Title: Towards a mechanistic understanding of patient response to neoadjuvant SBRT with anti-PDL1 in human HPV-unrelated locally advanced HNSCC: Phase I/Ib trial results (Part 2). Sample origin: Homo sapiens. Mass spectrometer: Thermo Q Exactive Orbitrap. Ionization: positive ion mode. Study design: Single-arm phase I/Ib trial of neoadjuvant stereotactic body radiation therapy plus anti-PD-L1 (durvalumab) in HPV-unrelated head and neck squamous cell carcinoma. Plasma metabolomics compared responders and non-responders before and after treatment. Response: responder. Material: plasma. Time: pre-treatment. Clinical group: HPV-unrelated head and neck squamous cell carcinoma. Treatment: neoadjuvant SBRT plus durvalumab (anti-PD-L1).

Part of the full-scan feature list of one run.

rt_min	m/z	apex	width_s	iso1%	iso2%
2.73	784.583	1.3e5	18	42	-
2.73	810.599	1.1e5	16	49	-
2.73	808.583	9.9e4	23	46	-
2.73	780.551	7.2e4	16	53	-
2.73	394.352	3.7e4	6	21	-
2.73	355.281	3.5e4	7	19	-
2.73	350.326	2.8e4	7	25	-
2.73	834.599	2.7e4	24	57	-
2.73	811.666	2.6e4	18	52	-
2.73	438.378	2.4e4	6	36	-
2.73	731.605	2.2e4	18	-	-
2.73	443.333	1.5e4	6	34	-
2.73	377.325	1.5e4	6	-	-
2.73	836.613	1.4e4	15	-	-
2.73	732.554	1.4e4	22	-	-
2.73	794.605	1.3e4	10	56	-
2.73	830.566	1.2e4	6	-	-
2.73	759.634	1.2e4	17	45	-
2.73	174.957	1.1e4	38	-	-
2.73	734.568	1.1e4	16	-	-
2.73	184.073	9.5e3	18	-	-
2.73	772.585	9.4e3	13	-	-
2.73	796.525	8.5e3	4	48	-
2.73	132.035	8.4e3	15	-	-
2.73	794.566	8.2e3	10	71	-
2.73	217.104	8.0e3	2	-	-
2.73	796.618	6.7e3	17	-	-
2.73	487.360	6.6e3	6	-	-
2.73	676.546	6.2e3	16	-	-
2.73	744.589	6.2e3	9	-	-
2.73	814.625	5.7e3	7	45	-
2.73	113.017	5.7e3	9	-	-
2.73	824.555	5.3e3	4	-	-
2.73	794.060	4.9e3	3	-	-
2.73	792.551	4.7e3	6	79	-
2.73	689.558	4.6e3	14	-	-
2.73	717.589	4.4e3	11	-	-
2.73	790.572	4.3e3	3	-	-
2.73	798.538	4.0e3	4	-	-
2.73	838.628	3.8e3	9	-	-
2.73	788.670	3.4e3	11	-	-
2.73	107.070	3.0e3	12	-	-
2.73	401.264	3.0e3	11	-	-
2.73	818.602	2.8e3	8	-	-
2.73	821.529	2.6e3	4	-	-
2.73	771.068	2.5e3	10	-	-
2.73	429.372	2.5e3	8	-	-
2.73	755.540	2.2e3	9	-	-
2.73	132.102	1.8e3	4	-	-
2.73	214.253	1.8e3	4	-	-
2.73	767.540	1.7e3	8	-	-
2.73	142.985	1.7e3	5	-	-
2.73	200.012	1.3e3	5	-	-
2.73	139.988	6.3e4	67	5	-
2.73	215.983	1.7e4	40	10	-
2.73	752.557	1.6e4	10	47	23
2.73	333.299	1.5e4	7	-	-
2.73	207.017	1.3e4	49	12	-
2.73	156.991	8.5e3	43	-	-
2.73	208.015	8.1e3	34	-	-
2.73	757.621	6.8e3	18	-	-
2.73	614.483	6.4e3	3	-	-
2.73	763.594	6.3e3	6	-	-
2.73	210.128	6.2e3	44	-	-
2.73	783.069	5.8e3	8	-	-
2.73	770.603	5.5e3	8	-	-
2.73	802.535	4.0e3	6	-	-
2.73	818.566	3.7e3	8	76	-
2.73	178.990	3.7e3	16	-	-
2.73	774.598	3.5e3	17	-	-
2.73	360.362	3.0e3	16	-	-
2.73	836.667	3.0e3	7	-	-
2.73	378.357	2.8e3	8	-	-
2.73	848.553	2.7e3	7	-	-
2.73	368.425	2.5e3	11	-	-
2.73	125.000	2.3e3	15	-	-
2.73	806.061	2.1e3	3	-	-
2.73	785.084	2.0e3	4	-	-
2.73	742.063	1.9e3	5	-	-
2.73	756.078	1.9e3	4	-	-
2.73	495.327	1.7e3	6	-	-
2.73	408.248	1.6e3	5	-	-
2.73	120.102	1.6e3	5	-	-
2.73	89.115	1.5e3	4	-	-
2.74	530.368	1.5e4	2	-	-
2.74	535.324	8.6e3	2	-	-
2.74	120.025	5.2e3	12	-	-
2.74	753.054	2.1e3	6	-	-
2.75	326.305	5.1e3	3	-	-
2.76	465.378	1.5e3	5	-	-
2.76	755.067	1.4e3	6	-	-
2.77	140.082	2.3e4	3	-	-
2.77	179.093	2.1e4	3	-	-
2.77	476.274	3.9e3	8	-	-
2.77	522.355	2.6e3	6	-	-
2.77	743.067	1.7e3	6	-	-
2.77	282.168	1.7e3	7	-	-
2.77	134.530	1.4e3	7	-	-
2.78	103.955	1.1e5	9	-	-
2.78	454.292	2.0e4	7	24	-
